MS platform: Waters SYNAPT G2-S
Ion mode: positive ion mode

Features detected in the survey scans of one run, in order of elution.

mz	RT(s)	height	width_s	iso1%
245.0894	155	8.4e2	24	-
444.2538	155	7.4e2	24	-
562.1267	155	7.2e2	37	-
504.2562	155	6.8e2	24	-
169.0970	155	6.5e2	20	-
202.1070	160	3.8e3	17	-
190.9330	160	2.1e3	41	-
315.1108	160	1.7e3	17	-
344.0463	160	1.4e3	25	-
322.0641	164	4.3e3	22	-
191.0845	164	1.6e3	17	-
633.1820	164	1.2e3	25	-
460.1274	164	1.2e3	29	-
365.2724	164	7.8e2	25	-
508.0124	164	6.6e2	33	-
329.0244	168	3.6e3	29	-
181.0096	168	2.8e3	29	-
452.2464	168	1.1e3	34	-
288.9402	168	1.0e3	17	-
272.9675	168	9.3e2	17	-
507.7526	168	6.6e2	41	-
249.9774	172	7.4e3	24	-
603.1115	172	7.0e3	17	29
327.5947	172	6.6e3	21	40
327.0024	172	6.2e3	17	-
174.9923	172	4.7e3	24	-
191.9725	172	4.7e3	21	-
454.0392	172	3.8e3	24	-
525.1397	172	3.7e3	17	-
673.0865	172	3.6e3	21	24
120.0195	172	3.6e3	26	-
651.1017	172	3.3e3	24	-
208.9751	172	3.3e3	21	-
192.9800	172	2.8e3	17	-
236.9696	172	2.8e3	17	-
250.9842	172	2.4e3	29	-
612.0601	172	2.3e3	17	-
321.9985	172	1.9e3	21	-
575.1160	172	1.9e3	17	-
599.0872	172	1.8e3	17	-
396.0323	172	1.5e3	25	-
225.9781	172	1.4e3	21	-
349.1159	172	1.3e3	17	-
325.0065	172	9.8e2	17	-
369.0105	172	9.6e2	17	-
193.0027	172	9.0e2	17	-
205.0198	172	8.7e2	21	-
193.9736	172	8.5e2	21	-
601.0826	172	8.5e2	17	-
197.0247	172	8.2e2	29	-
175.0014	177	6.5e3	25	-
140.0682	177	5.4e3	50	-
135.0303	177	5.3e3	16	-
742.1958	177	2.8e3	16	-
323.0060	177	2.0e3	21	-
275.9918	177	1.8e3	21	-
319.0821	177	1.7e3	50	-
253.9725	177	1.3e3	17	-
235.0152	177	1.2e3	21	-
190.9644	177	1.2e3	17	-
368.0035	177	1.1e3	17	-
619.0847	177	1.1e3	17	-
221.9826	177	1.0e3	17	-
664.1670	177	4.8e2	37	-
510.1929	181	5.5e3	16	-
438.1951	181	2.4e3	17	-
194.1173	181	1.4e3	279	-
508.0016	181	1.3e3	36	69
185.0972	181	1.2e3	24	-
508.2533	181	8.5e2	41	-
370.0511	184	4.3e3	16	-
347.0937	184	3.2e3	16	-
509.1451	184	2.7e3	17	-
365.1038	189	9.8e3	71	-
389.1304	189	5.7e3	14	-
499.1127	189	2.6e3	26	-
385.7148	189	1.8e3	24	-
294.0769	189	1.3e3	24	-
133.0614	189	7.7e2	41	-
175.0073	193	7.3e3	22	-
173.1281	193	6.2e3	21	-
149.0597	193	6.0e3	17	-
131.0494	193	4.9e3	17	-
666.1262	193	3.1e3	22	-
349.1378	193	2.0e3	29	-
107.0495	193	1.9e3	17	-
664.1116	193	1.5e3	24	-
267.1337	193	1.4e3	17	-
688.1062	193	1.2e3	33	-
216.0482	193	1.1e3	41	-
364.1192	193	9.0e2	33	-
480.2737	193	7.5e2	17	-
328.6939	198	8.0e3	21	47
626.0548	198	7.0e3	26	-
542.0659	198	5.3e3	12	-
524.0541	198	5.3e3	17	-
428.0342	198	5.0e3	17	-
616.1764	198	4.7e3	14	-
204.0326	198	3.3e3	17	-
226.0237	198	2.3e3	17	-
252.6383	198	2.1e3	17	-
648.0368	198	2.0e3	21	-
649.1015	198	1.9e3	17	-
507.2509	198	1.3e3	50	-
456.2027	198	8.8e2	24	-
366.2123	198	7.2e2	34	-
118.0865	201	5.4e3	398	-
439.2255	201	4.9e3	26	-
232.0826	201	4.4e3	17	-
254.1603	201	3.3e3	21	-
283.1391	201	2.9e3	33	-
461.2078	201	1.9e3	26	-
385.2527	201	1.9e3	45	-
329.1894	201	1.3e3	34	-
481.9506	201	1.1e3	33	-
334.5802	206	9.5e3	16	-
310.1750	206	4.4e3	26	-
306.1883	206	1.7e3	17	-
272.1706	206	1.6e3	59	-
379.7051	206	1.2e3	42	-
518.2618	206	8.8e2	26	-
612.2954	210	9.5e3	21	34
249.1339	210	8.3e3	24	-
159.0917	210	7.0e3	17	-
143.0730	210	6.8e3	17	-
203.0521	210	5.8e3	88	-
634.2778	210	5.6e3	29	31
132.0809	210	5.4e3	17	-
656.2594	210	5.4e3	21	33
498.2564	210	5.4e3	17	-
487.2655	210	5.3e3	17	47
142.0651	210	5.0e3	17	-
243.0433	210	4.3e3	26	-
265.1290	210	4.2e3	29	-
339.0543	210	3.8e3	21	-
130.0654	210	3.2e3	21	-
115.0544	210	3.1e3	17	-
484.7515	210	3.0e3	21	-
373.2170	210	2.9e3	47	-
117.0573	210	2.7e3	17	-
160.0758	210	2.6e3	17	-
495.7419	210	2.3e3	17	70
456.2075	210	1.8e3	29	-
257.0766	210	1.7e3	33	-
509.2466	210	1.3e3	16	-
431.2246	210	1.0e3	38	-
460.1742	210	1.0e3	47	-
175.1189	210	1.0e3	38	-
486.0608	213	7.8e3	21	-
412.1448	213	6.8e3	16	-
252.0725	213	6.6e3	21	-
620.1585	213	2.9e3	16	-
452.2492	213	2.9e3	16	-
351.6825	213	2.8e3	21	51
434.2261	213	2.0e3	50	60
127.0392	213	2.0e3	34	-
326.0558	213	1.7e3	17	-
149.0230	213	1.1e3	59	-
147.1131	213	1.0e3	76	-
447.1696	213	9.0e2	26	-
343.2028	213	8.4e2	52	-
292.1169	218	9.7e3	17	-
423.2369	218	4.4e3	24	38
380.1920	218	3.2e3	24	-
468.2432	218	3.0e3	47	-
425.2053	218	2.5e3	26	44
193.9302	218	9.2e2	76	-
185.0982	222	7.7e3	17	-
387.2138	222	7.6e3	33	-
186.1058	222	5.6e3	17	22
281.1057	222	5.6e3	14	-
557.2499	222	4.3e3	26	52
230.0953	222	3.6e3	29	-
602.2983	222	3.3e3	14	59
543.2838	222	2.5e3	26	-
427.7301	222	2.5e3	24	-
253.1118	222	1.7e3	21	-
438.2390	222	1.5e3	37	-
420.1839	222	1.3e3	17	-
490.2222	222	1.1e3	59	-
102.0550	222	8.3e2	24	-
282.1142	227	3.1e3	17	-
110.0714	227	2.3e3	34	-
280.1215	227	2.1e3	26	-
123.0791	227	1.8e3	21	-
440.7568	227	1.7e3	29	-
451.7517	227	1.1e3	34	-
276.1796	231	5.7e3	26	-
507.2377	231	1.3e3	33	-
214.9174	231	1.1e3	54	-
149.9067	231	9.3e2	67	-
180.0877	236	4.8e3	16	-
579.2804	236	1.9e3	17	-
286.1748	236	1.3e3	38	-
539.2820	236	1.1e3	24	-
192.9476	236	7.8e2	38	-
514.2654	236	6.5e2	34	-
350.0749	239	2.5e3	17	-
288.2012	239	1.3e3	21	-
531.2759	239	1.1e3	67	-
